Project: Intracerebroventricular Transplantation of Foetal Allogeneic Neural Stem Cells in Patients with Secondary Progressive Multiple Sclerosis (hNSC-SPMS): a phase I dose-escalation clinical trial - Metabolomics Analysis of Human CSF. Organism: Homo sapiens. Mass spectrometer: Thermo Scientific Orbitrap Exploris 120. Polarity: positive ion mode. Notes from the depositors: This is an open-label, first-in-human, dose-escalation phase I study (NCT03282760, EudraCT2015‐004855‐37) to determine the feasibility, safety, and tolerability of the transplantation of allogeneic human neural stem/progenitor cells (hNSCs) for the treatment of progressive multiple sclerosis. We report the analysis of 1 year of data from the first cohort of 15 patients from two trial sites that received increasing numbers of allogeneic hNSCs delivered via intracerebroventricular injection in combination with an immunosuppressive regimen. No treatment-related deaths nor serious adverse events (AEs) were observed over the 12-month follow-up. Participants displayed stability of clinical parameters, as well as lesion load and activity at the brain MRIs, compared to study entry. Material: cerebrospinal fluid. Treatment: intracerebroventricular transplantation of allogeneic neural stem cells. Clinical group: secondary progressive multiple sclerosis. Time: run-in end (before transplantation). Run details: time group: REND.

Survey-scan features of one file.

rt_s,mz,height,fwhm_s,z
117,217.106,1.0e5,1,-
117,521.136,9.6e4,20,-
117,89.060,9.6e4,1,-
117,101.060,9.5e4,1,-
117,197.117,6.8e4,11,-
117,369.352,4.6e4,12,-
118,177.127,5.0e5,1,-
118,123.964,2.9e5,17,-
118,147.984,2.3e5,16,-
118,301.162,1.7e5,1,-
118,159.117,1.4e5,1,-
118,195.102,4.9e4,5,-
118,207.159,8.1e5,1,-
118,251.162,3.3e5,1,-
118,329.194,2.8e5,1,-
118,327.217,2.3e5,1,-
118,130.522,1.4e5,13,-
118,240.157,1.3e5,2,-
118,145.979,7.6e4,16,-
118,112.520,6.3e4,4,-
118,291.120,5.5e4,6,-
118,243.196,5.1e4,5,-
118,110.522,6.9e5,16,-
118,242.175,3.4e5,1,-
118,99.014,3.1e5,2,-
118,519.139,3.0e5,21,-
118,131.534,2.0e5,14,-
118,273.167,1.9e5,1,-
118,110.521,1.9e5,16,-
118,119.014,1.4e5,16,-
118,279.156,1.2e5,7,-
118,707.170,1.0e5,16,1
118,152.995,8.5e4,13,-
118,281.136,8.3e4,6,-
118,307.152,8.0e4,7,-
118,283.152,7.9e4,3,-
118,111.081,7.9e4,2,-
118,520.340,6.8e4,2,-
118,155.993,6.6e4,6,-
118,243.159,6.4e4,2,-
118,303.058,5.5e4,6,-
119,115.073,6.1e5,1,-
119,109.023,4.8e5,15,-
119,426.218,3.9e5,22,1
119,73.047,3.1e5,1,-
119,249.110,2.3e5,2,-
119,88.509,1.9e5,15,-
119,223.130,1.6e5,2,-
119,91.058,1.5e5,1,-
119,219.099,1.0e5,1,-
119,131.089,1.0e5,1,-
119,153.127,8.6e4,2,-
119,244.154,6.3e4,2,-
119,381.189,5.0e4,4,-
119,211.097,6.0e5,1,-
119,223.988,3.2e5,20,-
119,179.064,2.6e5,1,-
119,217.081,1.5e5,1,-
119,110.519,1.1e5,9,-
119,209.117,6.2e4,12,-
119,268.063,5.1e4,1,-
119,129.091,4.7e4,2,-
119,147.977,4.7e4,8,-
119,183.078,6.5e5,1,-
119,139.075,2.7e5,1,-
119,205.060,2.7e5,1,-
119,129.128,1.0e5,2,-
119,213.185,4.9e4,3,-
119,230.248,3.0e5,1,-
119,99.014,2.5e5,6,-
119,142.123,1.9e5,2,-
119,198.185,1.5e5,2,-
119,181.159,1.3e5,1,-
119,383.204,8.4e4,18,-
119,703.215,7.4e4,9,-
119,179.106,7.4e4,3,-
119,163.148,6.0e4,1,-
120,280.188,4.9e5,1,-
120,255.120,3.7e5,1,-
120,258.206,2.6e5,2,-
120,203.081,1.5e5,1,-
120,156.138,1.3e5,1,-
120,99.081,1.2e5,2,-
120,323.147,7.8e4,5,-
120,132.531,7.4e4,11,-
120,309.204,7.0e4,6,-
120,268.212,6.0e4,2,-
120,183.138,4.1e5,1,-
120,161.096,3.9e5,1,-
120,238.120,3.3e5,1,-
120,389.251,2.9e5,1,-
120,165.127,1.8e5,1,-
120,201.149,1.6e5,2,-
120,90.008,1.6e5,2,-
120,229.216,1.4e5,2,-
120,325.162,5.7e4,8,-
120,335.147,5.2e4,6,-
120,223.169,4.7e4,4,-
120,405.285,7.8e5,1,1
120,151.123,4.1e5,1,-
120,369.264,1.6e5,2,-
120,295.151,1.4e5,2,-
120,288.253,1.4e5,2,-
120,87.081,4.8e4,1,-
120,352.246,4.7e4,6,-
120,239.128,4.6e4,2,-
120,731.607,4.5e4,2,-
120,186.131,3.1e5,8,-
120,105.954,1.2e5,17,-
120,230.106,1.1e5,2,-
120,152.016,9.5e4,1,-
120,250.619,9.3e4,1,-
120,220.206,9.2e4,1,-
120,305.136,8.3e4,4,-
120,321.167,8.1e4,6,-
120,544.346,6.8e4,1,-
120,545.097,6.0e4,8,-
120,379.173,5.6e4,3,-
120,709.168,5.2e4,14,-
121,212.165,6.6e5,1,-
121,422.311,2.6e5,2,1
121,288.290,2.5e5,2,-
121,275.125,5.0e4,4,-
121,287.183,5.0e4,2,-
121,171.149,7.1e5,1,-
121,221.115,5.6e5,1,1
121,181.122,1.4e5,3,-
121,297.167,1.3e5,2,-
121,277.141,1.3e5,6,-
121,216.159,5.2e4,2,-
121,267.193,1.3e5,2,-
121,544.100,8.5e4,8,-
121,261.110,8.3e4,3,-
121,278.173,8.0e4,2,-
121,365.193,7.5e4,14,-
121,364.210,6.2e4,8,-
121,245.211,5.9e4,6,-
121,346.199,5.9e4,4,-
121,293.196,5.1e5,1,-
121,263.125,3.7e5,2,-
121,521.118,2.1e5,7,-
121,130.533,2.1e5,13,-
121,286.274,1.4e5,2,-
121,241.144,9.0e4,3,-
121,246.146,9.0e4,1,-
121,311.146,5.6e4,4,-
121,319.152,5.1e4,5,-
122,540.141,8.9e4,7,-
122,163.075,5.3e4,2,-
122,119.523,5.1e4,3,-
122,256.191,4.5e4,2,-
122,430.841,4.5e4,2,-
122,199.130,4.2e5,1,-
122,230.248,2.4e5,1,-
122,306.204,2.1e5,1,-
122,258.170,9.7e4,1,-
122,181.086,8.0e4,4,-
122,266.211,5.2e4,1,-
122,231.093,9.1e4,1,-
122,271.151,9.1e4,2,-
122,339.141,6.2e4,1,-
122,124.087,6.0e4,2,-
122,323.183,5.1e4,9,-
123,415.052,5.2e5,2,1
123,227.201,2.7e5,1,-
123,543.100,2.0e5,7,-
123,191.128,1.7e5,1,-
123,237.146,1.4e5,4,-
123,101.060,1.2e5,2,-
123,324.214,7.2e4,1,-
123,270.206,4.8e4,1,-
123,400.338,4.7e4,2,-
123,413.266,3.9e5,8,1
123,357.049,2.4e5,2,1
123,215.164,1.5e5,2,-
123,338.267,1.0e5,2,-
123,166.086,8.5e4,1,-
123,442.337,6.3e4,1,-
123,351.214,5.7e4,10,-
123,776.233,6.5e5,8,1
123,538.145,3.8e5,7,1
123,336.251,2.1e5,2,-
123,311.183,1.8e5,2,-
123,258.206,1.7e5,1,-
123,233.115,1.7e5,2,-
123,179.143,1.7e5,2,-
123,197.154,1.6e5,2,-
123,251.161,1.5e5,3,-
123,296.258,1.5e5,2,-
123,392.288,1.3e5,6,-
123,240.196,1.2e5,1,-
123,522.119,9.3e4,8,-
123,161.132,8.4e4,1,-
123,243.158,8.2e4,2,-
123,556.173,8.1e4,16,-
123,271.190,5.9e4,4,-
123,223.133,4.8e4,3,-
123,351.178,4.7e4,9,-
123,420.290,4.3e4,3,-
123,209.154,5.8e5,1,-
123,313.162,3.9e5,1,-
123,186.131,3.1e5,2,-
123,447.293,1.4e5,1,-
123,391.333,7.8e4,7,-
123,311.220,7.0e4,11,-
123,269.139,6.8e4,7,-
123,366.225,6.8e4,5,-
123,523.115,6.0e4,8,-
123,156.138,5.9e4,3,-
123,253.180,4.4e4,5,-
123,155.993,4.4e4,4,-
124,375.212,5.0e5,2,-
124,634.151,2.4e5,17,-
124,255.157,1.4e5,1,-
124,433.170,7.3e4,1,-
124,411.189,7.1e4,1,-
124,335.183,5.5e4,12,-
124,248.162,7.3e5,1,-
124,302.305,5.1e5,1,-
124,391.284,4.7e5,8,-
124,226.180,3.4e5,1,-
124,213.600,2.9e5,1,-
124,443.199,2.1e5,2,-
124,760.586,1.5e5,12,-
124,125.096,1.4e5,1,-
124,318.300,1.2e5,1,-
124,511.187,1.2e5,1,-
124,234.114,9.3e4,1,-
124,579.174,8.2e4,1,-
124,703.575,7.7e4,12,1
124,647.162,6.1e4,1,-
124,281.172,5.2e4,3,-
124,200.074,5.3e5,2,-
124,387.274,3.8e5,1,-
124,157.050,3.2e5,1,-
124,785.654,2.4e5,13,-
124,195.138,2.0e5,2,-
124,814.689,1.6e5,11,-
124,230.175,1.3e5,1,-
124,185.117,1.1e5,1,-
124,385.167,9.0e4,1,-
124,397.325,8.7e4,11,-
124,743.194,5.1e4,16,-
124,143.107,4.8e4,3,-
124,206.513,5.2e5,1,-
124,361.036,4.2e5,2,-
124,258.279,3.0e5,1,-
124,340.053,2.0e5,1,-
124,407.042,1.7e5,1,-
124,407.346,1.6e5,6,-
124,227.026,1.5e5,1,-
124,256.300,1.5e5,1,-
124,327.141,1.5e5,1,-
124,370.992,1.1e5,1,-
124,316.285,1.0e5,1,-
124,341.051,1.0e5,2,-
124,322.078,1.0e5,2,-
124,759.638,9.6e4,11,1
124,799.670,8.9e4,10,1
124,285.131,7.7e4,2,-
124,438.979,6.9e4,1,-
124,281.051,6.9e4,2,-
124,412.018,6.5e4,1,-
124,451.231,6.4e4,2,-
124,747.610,5.0e4,8,-
125,633.151,4.9e5,15,-
125,225.044,4.9e5,2,-
125,85.076,4.7e5,2,-
125,373.220,4.0e5,1,-
125,291.088,4.0e5,1,-
125,113.071,3.8e5,1,-
125,83.060,3.7e5,1,-
125,406.338,1.7e5,7,2
125,199.169,1.2e5,1,-
125,101.071,1.1e5,2,-
125,797.162,9.7e4,13,-
125,397.834,7.2e4,7,-
125,349.199,6.9e4,5,-
125,181.159,6.0e4,1,-
125,194.115,5.7e4,5,-
125,321.204,5.0e4,5,-
125,75.100,4.8e4,4,-
125,337.235,4.6e4,5,-
125,355.278,4.5e4,6,-
125,161.081,1.6e5,2,-
125,293.172,1.5e5,3,-
125,291.157,1.0e5,6,-
125,561.128,1.0e5,19,-
125,149.023,7.7e4,2,-
125,292.188,4.8e4,4,-
125,309.086,4.2e5,1,-
125,247.178,4.0e5,1,-
125,688.162,3.1e5,4,-
125,301.198,1.2e5,2,-
125,385.183,6.9e4,2,-
125,408.308,5.9e4,1,-
125,460.961,5.6e4,2,-
125,214.253,5.1e4,1,-
125,536.166,5.0e4,6,-
126,140.082,1.3e5,2,-
126,110.071,9.0e4,2,-
126,99.055,7.0e4,2,-
126,799.160,6.3e4,12,-
126,399.235,5.9e4,1,-
126,136.022,7.6e5,1,-
126,304.188,3.3e5,1,-
126,265.177,1.6e5,2,-
126,384.325,1.3e5,7,-
126,393.330,1.1e5,5,-
126,155.143,5.8e4,8,-
126,611.185,4.3e4,2,-
126,239.128,8.4e5,1,1
126,348.215,3.2e5,2,1
126,308.222,2.3e5,2,-
126,398.341,2.0e5,6,2
126,272.222,1.4e5,1,-
126,294.204,1.2e5,1,-
126,407.848,1.0e5,6,-
126,210.185,9.0e4,1,-
126,247.130,5.9e4,5,-
126,270.316,5.6e4,1,-
126,783.186,4.9e5,10,-
126,635.147,2.2e5,10,-
126,689.162,1.7e5,4,-
126,397.333,1.6e5,7,-
126,155.107,1.3e5,2,-
126,371.317,1.0e5,6,-
126,433.298,9.2e4,13,-
126,505.335,8.3e4,1,-
126,205.017,8.1e4,9,-
126,696.115,7.6e4,5,-
126,761.589,7.2e4,15,-
126,798.163,6.5e4,9,-
126,550.845,4.9e4,2,-
127,211.169,7.6e5,1,1
127,193.159,6.7e5,1,1
127,175.148,4.5e5,1,1
127,266.152,1.7e5,1,-
127,268.188,1.5e5,2,-
127,758.570,1.3e5,12,1
127,741.196,9.3e4,18,1
127,434.306,7.1e4,11,-
127,100.112,6.7e4,15,-
127,786.184,4.5e4,6,-
127,653.125,4.5e4,1,-
127,257.172,1.8e5,1,-
127,229.180,1.7e5,2,-
127,157.122,1.5e5,1,-
127,167.107,1.4e5,1,-
127,608.877,1.2e5,6,-
127,312.253,1.1e5,3,-
127,556.860,8.2e4,11,-
127,133.101,7.5e4,2,-
127,772.622,5.2e4,7,-
127,185.154,4.4e4,2,-
127,241.141,8.4e5,1,-
127,191.164,3.7e5,1,-
127,372.882,2.9e5,2,-
127,420.885,2.6e5,2,-
127,440.869,2.5e5,1,-
127,139.112,1.8e5,1,-
127,186.981,1.7e5,2,-
127,474.940,1.4e5,1,-
127,488.873,1.4e5,4,-
127,540.890,1.3e5,6,-
127,472.902,1.2e5,6,-
127,255.159,1.2e5,1,-
127,318.165,1.1e5,1,-
127,482.858,5.8e4,2,-
127,542.928,5.0e4,2,-
127,624.848,4.9e4,2,-
127,207.032,8.5e5,1,-
127,304.894,7.2e5,1,-
127,270.978,6.2e5,1,-
127,225.043,5.9e5,1,-
127,80.948,5.6e5,1,-
127,498.901,5.4e5,1,-
127,140.068,4.4e5,1,-
127,218.920,4.0e5,1,-
127,264.193,3.5e5,1,-
127,566.889,3.3e5,2,-
127,352.898,2.8e5,1,-
127,180.990,2.8e5,1,-
127,249.059,2.7e5,1,-
127,810.599,2.7e5,2,1
127,833.652,1.8e5,2,1
127,634.877,1.7e5,2,-
127,835.667,1.6e5,2,1
127,377.023,1.6e5,1,-
127,181.988,1.5e5,2,-
127,242.211,1.4e5,1,-
127,265.090,1.4e5,1,-
127,702.864,1.2e5,4,-
127,138.995,1.2e5,1,-
127,508.857,1.1e5,1,-
127,208.032,1.1e5,1,-
127,782.568,1.1e5,2,1
127,284.910,1.1e5,1,-
127,406.953,1.0e5,2,-
127,807.635,1.0e5,2,1
